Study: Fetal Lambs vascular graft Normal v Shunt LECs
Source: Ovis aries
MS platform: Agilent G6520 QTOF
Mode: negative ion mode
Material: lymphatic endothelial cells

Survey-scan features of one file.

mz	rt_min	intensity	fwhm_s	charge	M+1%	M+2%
384.890	11.15	9.9e2	24	-	-	-
424.843	11.15	9.2e2	23	-	-	-
416.841	11.16	9.7e2	15	-	-	-
194.986	11.16	8.4e2	37	-	-	-
194.939	11.18	1.4e3	42	-	-	-
190.955	11.18	1.2e3	9	-	-	-
247.056	11.18	8.8e2	14	-	-	-
270.947	11.20	9.6e2	9	-	-	-
420.844	11.20	9.2e2	10	-	-	-
202.990	11.21	1.5e3	64	-	-	-
807.995	11.21	1.0e3	26	-	-	-
218.945	11.21	8.5e2	12	-	-	-
256.915	11.23	1.6e3	6	-	-	-
115.076	11.23	1.0e3	45	-	-	-
300.988	11.23	9.2e2	19	-	-	-
325.183	11.23	8.4e2	45	-	-	-
318.921	11.25	9.2e2	12	-	-	-
766.010	11.25	9.0e2	44	-	-	-
142.020	11.25	8.5e2	40	-	-	-
691.972	11.26	1.3e3	17	-	-	-
164.985	11.28	1.2e3	27	-	-	-
247.059	11.28	9.6e2	16	-	-	-
246.899	11.28	8.5e2	19	-	-	-
199.170	11.31	1.4e3	141	-	-	-
969.011	11.31	9.6e2	10	-	-	-
264.927	11.31	9.5e2	28	-	-	-
98.952	11.33	1.6e3	114	-	-	-
440.859	11.35	1.7e3	37	-	-	-
408.836	11.35	1.2e3	21	-	-	-
134.977	11.38	1.5e3	29	-	-	-
416.849	11.40	1.1e3	10	-	-	-
394.842	11.40	1.1e3	15	-	-	-
310.876	11.40	8.8e2	36	-	-	-
138.019	11.41	1.0e3	22	-	-	-
408.829	11.41	1.0e3	7	-	-	-
434.858	11.43	9.0e2	46	-	-	-
201.024	11.45	1.5e3	16	-	-	-
180.998	11.45	1.4e3	6	-	-	-
270.941	11.45	1.2e3	18	-	-	-
190.952	11.46	1.2e3	17	-	-	-
414.817	11.46	1.1e3	20	-	-	-
204.970	11.48	1.5e3	52	-	-	-
350.869	11.48	1.1e3	15	-	-	-
300.992	11.48	9.4e2	25	-	-	-
165.038	11.48	8.7e2	16	-	-	-
244.904	11.48	8.4e2	16	-	-	-
506.831	11.50	1.0e3	39	-	-	-
94.980	11.50	9.3e2	56	-	-	-
280.982	11.50	8.7e2	11	-	-	-
410.826	11.51	1.6e3	67	-	-	-
246.978	11.51	1.0e3	43	-	-	-
252.901	11.51	9.6e2	26	-	-	-
262.929	11.53	1.2e3	61	-	-	-
232.960	11.56	1.6e3	13	-	-	-
350.864	11.56	1.1e3	12	-	-	-
180.993	11.56	1.1e3	7	-	-	-
394.846	11.56	9.9e2	24	-	-	-
867.004	11.58	9.9e2	9	-	-	-
254.955	11.58	9.2e2	12	-	-	-
247.058	11.60	9.7e2	9	-	-	-
408.837	11.61	1.0e3	16	-	-	-
184.956	11.61	9.0e2	48	-	-	-
198.965	11.63	1.6e3	52	-	-	-
400.793	11.63	1.4e3	86	-	-	-
398.809	11.65	1.1e3	34	-	-	-
310.879	11.65	9.3e2	23	-	-	-
182.963	11.65	9.1e2	14	-	-	-
422.849	11.65	8.4e2	19	-	-	-
164.983	11.66	1.0e3	5	-	-	-
182.858	11.66	9.5e2	131	-	-	-
412.823	11.70	1.1e3	21	-	-	-
416.850	11.70	8.8e2	12	-	-	-
171.137	11.71	1.8e3	29	-	-	-
249.975	11.71	8.8e2	31	-	-	-
284.268	11.73	1.1e3	23	-	-	-
233.047	11.73	1.1e3	7	-	-	-
230.983	11.73	8.9e2	35	-	-	-
264.929	11.73	8.5e2	28	-	-	-
420.852	11.73	8.3e2	39	-	-	-
807.991	11.76	1.2e3	58	-	-	-
416.843	11.76	8.8e2	18	-	-	-
350.869	11.78	9.9e2	22	-	-	-
396.836	11.80	9.9e2	20	-	-	-
246.900	11.81	8.2e2	12	-	-	-
352.859	11.83	1.2e3	84	-	-	-
138.869	11.85	1.4e3	244	-	-	-
396.831	11.86	1.3e3	11	-	-	-
969.005	11.86	1.1e3	59	-	-	-
263.035	11.90	1.6e3	53	-	-	-
180.996	11.90	1.4e3	12	-	-	-
171.138	11.91	1.6e3	68	-	-	-
198.964	11.91	1.3e3	35	-	-	-
194.937	11.91	1.2e3	14	-	-	-
121.030	11.95	1.4e3	68	-	-	-
134.977	11.96	1.4e3	23	-	-	-
254.900	11.98	1.4e3	27	-	-	-
235.181	11.98	9.9e2	84	-	-	-
189.944	11.98	8.2e2	36	-	-	-
396.839	12.00	1.0e3	13	-	-	-
254.903	12.01	1.0e3	7	-	-	-
